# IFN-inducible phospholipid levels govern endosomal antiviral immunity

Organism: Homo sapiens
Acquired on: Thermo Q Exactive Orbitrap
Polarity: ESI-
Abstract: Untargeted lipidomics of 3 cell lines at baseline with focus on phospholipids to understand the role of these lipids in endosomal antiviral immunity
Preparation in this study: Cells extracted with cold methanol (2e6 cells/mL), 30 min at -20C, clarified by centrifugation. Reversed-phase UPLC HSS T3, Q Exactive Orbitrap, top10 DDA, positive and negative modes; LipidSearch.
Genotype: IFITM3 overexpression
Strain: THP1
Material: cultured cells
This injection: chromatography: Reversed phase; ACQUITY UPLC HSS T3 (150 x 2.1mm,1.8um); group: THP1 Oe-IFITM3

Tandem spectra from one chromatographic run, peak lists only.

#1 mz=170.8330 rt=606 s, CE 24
MEDIUM: 57.0714 59.0123 61.9869 89.0231 115.0747 168.9886 169.0858
STRONG: 125.8916 127.1120 168.8356
VERY STRONG: 170.8329

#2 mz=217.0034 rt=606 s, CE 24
MEDIUM: 59.0149 215.0521
STRONG: 170.8867 174.9916 215.0098 217.0031
VERY STRONG: 59.0126 61.9870 171.8843

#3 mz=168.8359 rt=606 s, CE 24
MEDIUM: 60.0502 63.0855 80.0922 87.9517 158.9914
VERY STRONG: 61.9871 83.0238 168.8359

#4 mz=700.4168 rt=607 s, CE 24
MEDIUM: 258.1148 410.1630
STRONG: 92.0759
VERY STRONG: 61.9871

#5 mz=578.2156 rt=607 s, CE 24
MEDIUM: 59.0124 67.0906 79.9207 81.0094 86.0998 179.0326 457.3450
STRONG: 92.0752
VERY STRONG: 61.9870

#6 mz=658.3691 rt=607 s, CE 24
MEDIUM: 53.9903 142.8582 317.2672 463.8498
STRONG: 92.0729 92.0782
VERY STRONG: 61.9870

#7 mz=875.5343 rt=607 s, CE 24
VERY STRONG: 190.0736 545.1911 647.2125 754.7544 779.9698

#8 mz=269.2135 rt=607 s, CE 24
MEDIUM: 59.9391
STRONG: 92.0743 267.2335
VERY STRONG: 59.0125 269.2136

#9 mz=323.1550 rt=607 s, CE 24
STRONG: 95.0541 107.0988 238.2895 242.7607 310.8578
VERY STRONG: 255.2342 323.1571

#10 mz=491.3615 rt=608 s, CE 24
VERY STRONG: 56.3390 80.3266 81.7497 131.0160 138.4631 155.0916 177.2446 311.1679

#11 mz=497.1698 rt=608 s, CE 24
STRONG: 61.9869 80.0834 132.8529 443.0549
VERY STRONG: 497.1687

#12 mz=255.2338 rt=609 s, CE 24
WEAK: 253.2177
VERY STRONG: 255.2335

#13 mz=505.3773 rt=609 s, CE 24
WEAK: 56.0079 61.9867 124.8733 453.4729
MEDIUM: 92.0749 445.3566 460.3338
STRONG: 459.3288
VERY STRONG: 59.0125

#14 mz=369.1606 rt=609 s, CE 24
STRONG: 73.8852 90.0616
VERY STRONG: 61.9870 83.0489 99.0072 311.1687

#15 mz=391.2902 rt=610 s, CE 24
VERY STRONG: 59.0125

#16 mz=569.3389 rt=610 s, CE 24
STRONG: 137.0005 470.2162
VERY STRONG: 92.0747 391.2353

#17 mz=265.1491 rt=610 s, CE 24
MEDIUM: 61.9124 169.1631 232.8074 237.2079
STRONG: 61.9868 96.9591
VERY STRONG: 265.1484

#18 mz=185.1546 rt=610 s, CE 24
MEDIUM: 59.0125 61.9870 92.0731 116.9274 141.0914
STRONG: 115.9196
VERY STRONG: 185.1541

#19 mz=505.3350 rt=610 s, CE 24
WEAK: 56.8955 92.0773 114.0199
STRONG: 460.3311
VERY STRONG: 59.0125 459.3284

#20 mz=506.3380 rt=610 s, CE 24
WEAK: 52.9448 81.9568 88.9952 166.1895 218.1214 300.1909 332.3896
MEDIUM: 461.3363
STRONG: 460.3317
VERY STRONG: 59.0125 459.3271

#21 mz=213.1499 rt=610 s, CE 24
MEDIUM: 59.0125 80.8956 109.0465 113.8396
STRONG: 167.8721 168.9891 197.9919
VERY STRONG: 61.9870 213.1510

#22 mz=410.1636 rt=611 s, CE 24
MEDIUM: 91.9532 131.8303 189.9727 220.1713 325.9556
STRONG: 61.9869 326.1889
VERY STRONG: 325.1852

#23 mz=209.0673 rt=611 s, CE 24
MEDIUM: 59.0124 89.9244 107.9248
STRONG: 76.9688 119.9616 207.0115
VERY STRONG: 61.9870 209.0669

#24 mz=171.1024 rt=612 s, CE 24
MEDIUM: 83.0486 89.0232 122.0842 134.8641 149.1140 168.9892
STRONG: 59.0124 61.9870 125.8914 127.1119 168.8358
VERY STRONG: 171.1019

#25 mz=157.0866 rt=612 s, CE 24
WEAK: 57.0335 61.9869 99.9247 116.9275 139.0761
MEDIUM: 57.9742 59.0124 89.0232 98.9378 113.0962 157.0869
STRONG: 100.9324 113.9252
VERY STRONG: 115.9197

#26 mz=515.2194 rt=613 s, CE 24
STRONG: 61.9867 156.1427 161.9647 374.0672 384.1240 433.8466
VERY STRONG: 383.1222

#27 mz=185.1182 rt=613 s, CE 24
MEDIUM: 64.0759 83.0238 100.9318 116.9271 141.0917 141.1273 183.1019 183.1391
STRONG: 59.0125 61.9868
VERY STRONG: 115.9197 185.1174

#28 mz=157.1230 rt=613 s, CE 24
WEAK: 61.9869 97.0650 113.0590
MEDIUM: 57.9743 59.0124 89.0232 98.9379 113.0961 116.9273
STRONG: 100.9324 113.9250
VERY STRONG: 115.9196 157.1227

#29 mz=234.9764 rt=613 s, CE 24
WEAK: 99.0567 232.9250
MEDIUM: 61.9869 191.9836 207.9523 233.1547
VERY STRONG: 59.0125

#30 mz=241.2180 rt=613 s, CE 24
WEAK: 52.9310 80.0542 92.0724 181.9853
MEDIUM: 59.0124 61.9870
VERY STRONG: 241.2175
